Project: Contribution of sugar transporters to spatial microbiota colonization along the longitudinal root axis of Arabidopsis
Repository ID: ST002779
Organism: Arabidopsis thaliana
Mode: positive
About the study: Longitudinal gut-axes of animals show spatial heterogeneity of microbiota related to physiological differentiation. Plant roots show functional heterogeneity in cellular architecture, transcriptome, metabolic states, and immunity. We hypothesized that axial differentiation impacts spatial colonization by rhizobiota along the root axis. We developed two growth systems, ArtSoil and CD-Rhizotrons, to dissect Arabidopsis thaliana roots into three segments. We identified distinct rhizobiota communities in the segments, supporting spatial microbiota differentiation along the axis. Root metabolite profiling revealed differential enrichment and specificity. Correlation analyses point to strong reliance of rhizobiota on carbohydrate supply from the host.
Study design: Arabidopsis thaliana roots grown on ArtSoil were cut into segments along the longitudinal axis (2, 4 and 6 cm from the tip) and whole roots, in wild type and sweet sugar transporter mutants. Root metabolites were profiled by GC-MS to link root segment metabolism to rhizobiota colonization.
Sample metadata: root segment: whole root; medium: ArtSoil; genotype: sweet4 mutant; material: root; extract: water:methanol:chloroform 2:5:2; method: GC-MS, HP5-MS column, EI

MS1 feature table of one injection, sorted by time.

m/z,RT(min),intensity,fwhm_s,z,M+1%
297.2,20.11,2.0e3,2,1,32
386.2,20.11,1.7e3,2,1,33
367.3,20.11,1.9e3,2,1,31
296.2,20.11,1.4e3,2,-,-
363.1,20.13,1.5e3,3,-,-
221.0,20.32,4.8e3,2,1,22
295.1,20.33,2.1e3,2,1,30
399.3,20.46,2.7e3,2,1,32
242.1,20.51,2.2e3,2,-,-
314.0,20.51,1.9e3,2,-,-
156.0,20.53,2.2e3,2,-,-
218.1,20.53,5.5e3,2,-,-
389.0,20.53,3.1e3,2,-,-
373.0,20.53,3.1e3,2,1,37
452.1,20.53,2.7e3,2,1,47
467.1,20.53,1.7e3,2,-,-
466.1,20.53,1.7e3,2,-,-
451.1,20.53,4.9e3,2,-,-
348.1,20.53,2.7e3,2,-,-
355.0,20.53,2.4e3,2,-,-
179.0,20.53,2.4e3,2,-,-
529.2,20.53,1.7e3,2,1,56
390.0,20.53,1.7e3,2,-,-
259.0,20.54,2.1e3,2,1,23
71.1,20.57,1.2e4,2,-,-
70.1,20.57,1.1e4,2,-,-
112.1,20.57,1.1e4,2,-,-
83.1,20.57,6.7e3,2,-,-
113.1,20.57,6.4e3,2,1,14
98.1,20.57,5.2e3,2,-,-
158.1,20.57,2.3e3,2,-,-
72.0,20.57,2.3e3,3,-,-
82.1,20.57,2.0e3,2,-,-
111.1,20.57,1.9e3,3,-,-
138.0,20.57,1.8e3,2,-,-
84.1,20.57,4.7e3,2,-,-
97.0,20.57,4.4e3,2,-,-
143.0,20.57,4.3e3,2,-,-
139.1,20.57,3.4e3,2,1,17
203.1,20.57,2.9e3,2,-,-
166.0,20.57,2.8e3,2,-,-
297.2,20.57,2.7e3,2,1,34
125.0,20.57,2.3e3,2,-,-
121.0,20.57,2.2e3,2,-,-
184.0,20.57,1.8e3,2,-,-
157.0,20.57,1.8e3,5,-,-
315.2,20.57,1.7e3,2,-,-
169.0,20.58,2.8e3,2,-,-
271.1,20.58,2.6e3,2,-,-
268.1,20.58,1.5e3,2,-,-
116.0,20.58,2.1e3,2,-,-
161.0,20.58,1.8e3,2,-,-
333.1,20.66,2.2e3,2,-,-
205.1,20.66,6.8e3,2,-,-
271.1,20.66,3.3e3,2,1,26
243.0,20.66,3.0e3,2,-,-
169.0,20.66,3.0e3,2,-,-
245.0,20.66,1.9e3,2,-,-
219.0,20.66,3.3e3,2,-,-
206.1,20.66,3.2e3,2,-,-
189.0,20.66,2.1e3,3,-,-
319.1,20.66,1.9e3,4,-,-
494.2,20.66,1.9e3,2,-,-
305.1,20.66,1.5e3,2,-,-
160.0,20.66,1.5e3,2,-,-
129.0,20.71,5.1e3,3,-,-
361.2,20.71,6.5e3,2,1,32
132.0,20.71,4.6e3,2,-,-
117.0,20.71,8.7e3,2,1,17
425.4,20.72,4.6e3,2,1,39
145.0,20.73,5.9e3,3,-,-
210.0,20.73,1.8e3,3,-,-
205.0,20.73,8.5e3,2,-,-
475.0,20.73,3.6e3,2,-,-
206.1,20.73,3.3e3,2,-,-
249.0,20.73,2.6e3,3,-,-
87.0,20.73,2.5e3,4,-,-
384.9,20.73,1.9e3,2,-,-
578.2,20.73,1.7e3,2,-,-
477.0,20.73,1.7e3,2,1,41
415.0,20.74,1.3e4,2,1,43
401.0,20.74,1.3e4,2,1,40
327.0,20.74,1.3e4,2,1,30
265.0,20.74,8.7e3,2,-,-
325.0,20.74,8.4e3,2,1,33
279.1,20.74,7.1e3,2,-,-
399.0,20.74,6.2e3,2,1,42
339.0,20.74,5.9e3,2,-,-
403.0,20.74,4.4e3,2,1,27
417.0,20.74,4.3e3,2,1,31
461.0,20.74,4.2e3,2,1,47
489.1,20.74,4.1e3,2,1,51
359.0,20.74,3.4e3,2,1,27
280.1,20.74,3.4e3,2,-,-
413.0,20.74,3.0e3,2,-,-
250.9,20.74,2.7e3,2,1,27
459.0,20.74,2.5e3,2,-,-
535.0,20.74,2.4e3,2,1,53
340.0,20.74,2.4e3,2,-,-
353.1,20.74,2.3e3,2,-,-
473.0,20.74,2.1e3,2,1,33
476.0,20.74,1.9e3,2,-,-
414.0,20.74,1.6e3,2,-,-
487.1,20.74,1.6e3,2,1,49
443.1,20.74,1.5e3,2,1,47
192.0,20.74,3.1e3,3,-,-
266.0,20.74,2.9e3,2,-,-
577.2,20.74,2.5e3,2,-,-
385.0,20.74,1.7e3,2,-,-
318.1,20.74,1.5e3,21,-,-
362.1,20.84,1.6e3,2,-,-
204.1,20.85,8.2e3,2,-,-
361.2,20.85,4.8e3,2,-,-
315.0,20.93,1.6e3,2,-,-
243.1,20.93,2.6e3,2,1,27
319.1,20.93,1.6e3,2,-,-
169.0,20.93,4.4e3,2,-,-
196.0,20.93,2.7e3,2,-,-
361.2,20.93,1.0e4,2,1,31
271.1,20.94,2.5e3,2,1,22
156.0,20.98,2.8e3,2,-,-
451.1,20.98,5.0e3,2,1,42
373.0,20.98,2.3e3,2,1,41
187.1,20.98,2.1e3,1,-,-
529.2,20.98,1.9e3,2,-,-
467.1,20.98,1.8e3,2,1,48
389.0,20.98,1.9e3,2,-,-
361.2,21.00,5.2e3,2,1,35
271.1,21.00,1.6e3,2,-,-
312.1,21.00,1.8e3,2,-,-
197.0,21.04,4.0e3,2,1,22
169.0,21.04,3.0e3,2,-,-
352.0,21.04,1.6e3,2,1,37
259.1,21.04,1.5e3,2,-,-
299.0,21.05,3.6e3,2,1,28
315.0,21.05,2.7e3,2,1,27
221.0,21.10,4.3e3,2,-,-
295.1,21.10,2.6e3,2,1,29
129.0,21.11,7.1e3,2,-,-
83.1,21.11,6.1e3,2,-,-
132.0,21.11,3.4e3,2,-,-
143.0,21.11,3.4e3,2,-,-
113.1,21.11,3.2e3,2,-,-
157.0,21.11,2.9e3,2,-,-
82.0,21.11,2.8e3,2,-,-
231.1,21.11,2.3e3,2,-,-
201.1,21.11,1.1e4,2,1,21
117.0,21.11,8.1e3,2,-,-
97.1,21.11,6.8e3,2,-,-
111.1,21.11,6.5e3,2,-,-
145.1,21.11,5.4e3,2,-,-
213.1,21.11,5.3e3,2,1,22
98.0,21.11,4.5e3,2,-,-
85.0,21.11,4.4e3,2,-,-
70.0,21.11,3.9e3,2,-,-
159.0,21.11,3.7e3,2,-,-
139.1,21.11,3.6e3,2,-,-
112.0,21.11,3.1e3,2,-,-
109.1,21.11,3.0e3,2,-,-
156.0,21.11,2.9e3,3,-,-
84.0,21.11,2.8e3,2,-,-
123.1,21.11,2.7e3,2,-,-
246.1,21.11,2.5e3,2,-,-
99.0,21.11,2.5e3,2,-,-
229.1,21.11,2.4e3,2,-,-
173.0,21.11,2.1e3,2,-,-
172.0,21.11,2.1e3,2,-,-
171.0,21.11,1.8e3,1,-,-
497.4,21.11,1.8e3,2,1,31
154.0,21.11,1.7e3,2,-,-
185.1,21.11,1.6e3,2,-,-
228.1,21.11,1.6e3,1,-,-
341.2,21.12,7.4e3,2,1,34
71.1,21.12,6.6e3,2,-,-
357.3,21.12,5.6e3,2,1,28
247.1,21.12,5.0e3,2,1,27
95.1,21.12,4.8e3,2,-,-
215.1,21.12,2.2e3,2,-,-
170.0,21.12,1.8e3,2,-,-
266.2,21.12,1.8e3,2,-,-
288.1,21.12,1.8e3,1,-,-
110.0,21.12,1.6e3,2,-,-
325.2,21.12,2.3e3,2,-,-
145.1,21.19,6.9e3,2,-,-
70.0,21.19,5.5e3,2,-,-
81.0,21.19,4.7e3,3,-,-
137.0,21.19,2.5e3,3,-,-
138.0,21.19,1.9e3,2,-,-
184.1,21.19,1.6e3,3,-,-
232.0,21.19,1.5e3,3,-,-
111.1,21.19,1.2e4,3,-,-
341.3,21.19,1.1e4,3,1,34
357.3,21.19,8.8e3,3,1,30
83.1,21.19,8.7e3,3,-,-
97.1,21.19,8.6e3,3,-,-
71.1,21.19,8.2e3,3,-,-
159.1,21.19,7.4e3,2,1,14
213.1,21.19,7.3e3,2,1,24
247.2,21.19,6.5e3,2,1,22
85.1,21.19,6.0e3,3,-,-
98.1,21.19,6.0e3,3,-,-
143.0,21.19,5.2e3,2,1,20
84.0,21.19,5.1e3,3,-,-
139.1,21.19,4.7e3,3,-,-
113.1,21.19,4.5e3,3,-,-
169.1,21.19,4.5e3,2,-,-
231.1,21.19,4.3e3,2,-,-
246.1,21.19,4.3e3,2,-,-
229.1,21.19,4.2e3,3,-,-
91.0,21.19,4.0e3,3,-,-
82.0,21.19,3.9e3,3,-,-
99.1,21.19,3.9e3,3,-,-
109.1,21.19,3.8e3,3,-,-
172.1,21.19,3.6e3,2,-,-
228.1,21.19,3.4e3,2,-,-
123.0,21.19,3.0e3,3,-,-
325.2,21.19,2.9e3,3,1,33
171.0,21.19,2.8e3,3,-,-
215.1,21.19,2.8e3,3,-,-
266.2,21.19,2.6e3,3,-,-
154.0,21.19,2.6e3,3,-,-
68.0,21.19,2.1e3,3,-,-
116.0,21.19,1.9e3,4,-,-
110.0,21.19,1.7e3,3,-,-
121.0,21.19,1.6e3,3,-,-
128.0,21.19,1.5e3,4,-,-
129.0,21.19,9.4e3,3,-,-
117.0,21.19,9.1e3,3,-,-
95.1,21.19,6.4e3,3,-,-
132.0,21.19,5.9e3,3,-,-
157.0,21.19,4.0e3,3,-,-
173.1,21.19,3.8e3,3,-,-
126.0,21.19,3.1e3,7,-,-
170.1,21.19,2.6e3,3,-,-
497.4,21.19,2.3e3,2,1,47
230.1,21.19,1.7e3,3,-,-
146.0,21.20,1.8e3,3,-,-
125.1,21.20,2.2e3,4,-,-
257.1,21.20,1.7e3,4,-,-
268.2,21.21,5.1e3,3,-,-
112.1,21.21,4.8e3,3,-,-
72.0,21.21,2.4e3,4,-,-
141.1,21.21,1.7e3,4,-,-
185.1,21.21,7.7e3,2,1,23
156.1,21.21,4.7e3,3,-,-
324.2,21.21,3.7e3,2,-,-
395.3,21.21,2.8e3,3,1,26
414.3,21.21,2.5e3,2,1,41
155.0,21.21,1.8e3,3,-,-
118.0,21.22,1.6e3,3,-,-
324.1,21.35,1.5e3,2,-,-
333.1,21.39,1.7e3,2,1,34
119.0,21.40,6.0e3,2,-,-
219.1,21.40,3.7e3,2,-,-
169.0,21.40,3.1e3,2,-,-
173.0,21.40,2.7e3,2,1,22
143.0,21.40,2.5e3,3,-,-
332.1,21.40,2.2e3,2,-,-
231.1,21.40,2.1e3,2,-,-
103.0,21.40,1.0e4,2,-,-
218.1,21.40,7.3e3,2,-,-
179.0,21.40,7.2e3,2,1,17
189.0,21.40,4.6e3,2,-,-
137.0,21.40,4.5e3,2,-,-
319.1,21.40,4.1e3,2,1,35
233.1,21.40,3.5e3,2,-,-
159.0,21.40,3.0e3,2,-,-
203.0,21.40,2.5e3,2,-,-
243.1,21.40,2.4e3,2,-,-
271.1,21.40,2.4e3,2,1,30
220.1,21.40,2.3e3,2,-,-
116.0,21.40,2.2e3,2,-,-
305.1,21.40,2.2e3,2,-,-
138.0,21.40,2.1e3,2,-,-
93.0,21.40,1.9e3,4,-,-
259.1,21.40,1.8e3,2,1,29
263.0,21.40,1.8e3,2,-,-
245.0,21.40,1.7e3,2,-,-
190.0,21.40,1.5e3,2,-,-
129.0,21.40,8.3e3,2,-,-
361.1,21.40,4.4e3,2,1,34
157.0,21.40,3.0e3,2,-,-
229.1,21.40,2.1e3,1,-,-
139.0,21.40,2.1e3,2,-,-
257.1,21.41,1.8e3,3,-,-
280.1,21.46,2.8e3,2,-,-
340.0,21.46,2.5e3,2,-,-
487.0,21.46,1.6e3,2,-,-
415.1,21.46,1.2e4,2,1,41
505.2,21.46,1.1e4,2,1,38
401.0,21.46,1.1e4,2,1,43
265.0,21.46,8.0e3,2,-,-
325.0,21.46,7.7e3,2,1,29
279.1,21.46,7.5e3,2,-,-
205.0,21.46,7.2e3,2,-,-
399.0,21.46,5.8e3,2,1,32
339.0,21.46,5.3e3,2,-,-
145.1,21.46,5.1e3,2,-,-
417.1,21.46,3.6e3,2,1,35
206.0,21.46,3.3e3,2,-,-
461.0,21.46,3.2e3,2,-,-
251.0,21.46,2.4e3,2,-,-
535.0,21.46,1.9e3,2,1,49
285.0,21.46,1.9e3,2,-,-
225.0,21.46,1.6e3,2,-,-
269.9,21.46,1.5e3,2,-,-
414.0,21.46,1.5e3,2,-,-
384.9,21.46,1.5e3,2,-,-
327.0,21.47,1.1e4,2,1,37
489.1,21.47,4.2e3,2,1,40
475.0,21.47,3.6e3,2,-,-
403.0,21.47,3.6e3,2,1,34
577.2,21.47,3.5e3,2,1,49
266.0,21.47,2.9e3,2,-,-
413.0,21.47,2.7e3,2,-,-
353.0,21.47,2.5e3,2,-,-
476.0,21.47,1.9e3,2,-,-
459.0,21.47,1.9e3,2,-,-
461.9,21.47,1.8e3,2,-,-
473.0,21.47,1.5e3,2,1,50
87.0,21.47,2.7e3,3,-,-
105.0,21.60,4.1e3,3,-,-
361.1,21.60,3.2e3,3,-,-
297.0,21.60,3.1e3,2,1,29
93.0,21.60,1.9e3,4,-,-
229.0,21.60,1.7e3,2,-,-
138.0,21.60,1.5e3,2,-,-
357.1,21.61,4.5e3,2,1,22
137.0,21.61,3.9e3,2,-,-
159.0,21.61,2.6e3,2,1,19
239.0,21.61,4.3e3,2,1,23
219.1,21.61,4.3e3,3,-,-
257.0,21.61,2.1e3,3,-,-
155.0,21.61,1.8e3,4,-,-
145.0,21.61,1.8e3,4,-,-
189.0,21.61,4.1e3,3,-,-
271.1,21.61,2.4e3,3,-,-
198.0,21.61,2.1e3,1,-,-
107.0,21.61,1.5e3,32,-,-
218.1,21.62,1.0e4,3,-,-
197.0,21.62,8.4e3,2,-,-
259.1,21.62,3.1e3,2,-,-
233.0,21.62,3.0e3,2,1,25
143.0,21.62,2.8e3,3,-,-
243.0,21.62,2.8e3,3,-,-
203.0,21.62,2.0e3,3,-,-
220.0,21.62,1.9e3,3,-,-
171.0,21.62,1.5e3,2,-,-
190.0,21.62,1.5e3,4,-,-
129.0,21.62,1.3e4,2,-,-
103.0,21.62,9.3e3,3,-,-
231.1,21.62,3.1e3,2,-,-
157.0,21.62,2.3e3,3,-,-
199.0,21.62,2.0e3,2,1,23
136.0,21.62,1.6e3,4,-,-
391.0,21.62,1.5e3,2,1,36
318.1,21.62,6.9e3,2,-,-
289.1,21.62,6.4e3,2,1,24
433.2,21.62,5.3e3,2,1,46
319.1,21.62,4.7e3,2,-,-
230.1,21.62,3.8e3,2,-,-
169.0,21.62,3.6e3,3,-,-
293.1,21.62,2.8e3,2,1,33
306.1,21.62,2.4e3,2,-,-
320.1,21.62,1.8e3,3,-,-
305.1,21.63,5.2e3,2,-,-
343.1,21.63,2.6e3,3,-,-
345.1,21.63,1.8e3,2,-,-
232.0,21.63,1.7e3,3,-,-
221.1,21.83,5.1e3,2,1,25
369.1,21.83,1.6e3,2,1,28
295.0,21.83,2.1e3,2,-,-
101.0,21.94,3.0e3,4,-,-
116.0,21.94,2.6e3,4,-,-
450.2,21.94,1.3e4,2,1,41
117.0,21.94,9.0e3,4,1,16
309.1,21.94,8.7e3,1,1,29
331.1,21.94,7.3e3,2,-,-
229.1,21.94,6.3e3,2,-,-
189.0,21.94,5.8e3,2,-,-
157.0,21.94,5.6e3,2,-,-
231.1,21.94,5.1e3,2,-,-
293.1,21.94,4.6e3,2,-,-
294.1,21.94,4.2e3,1,-,-
235.1,21.94,3.8e3,2,-,-
143.0,21.94,3.7e3,2,-,-
89.0,21.94,3.3e3,3,-,-
132.0,21.94,2.9e3,3,-,-
252.1,21.94,2.7e3,2,-,-
230.1,21.94,2.7e3,2,-,-
257.1,21.94,2.7e3,2,-,-
259.0,21.94,2.5e3,2,-,-
72.1,21.94,2.5e3,5,-,-
237.1,21.94,2.5e3,1,1,22
241.0,21.94,2.4e3,2,-,-
161.0,21.94,2.4e3,4,-,-
113.0,21.94,2.1e3,7,-,-
159.0,21.94,1.7e3,3,-,-
187.0,21.94,1.7e3,1,-,-
141.0,21.94,1.6e3,8,-,-
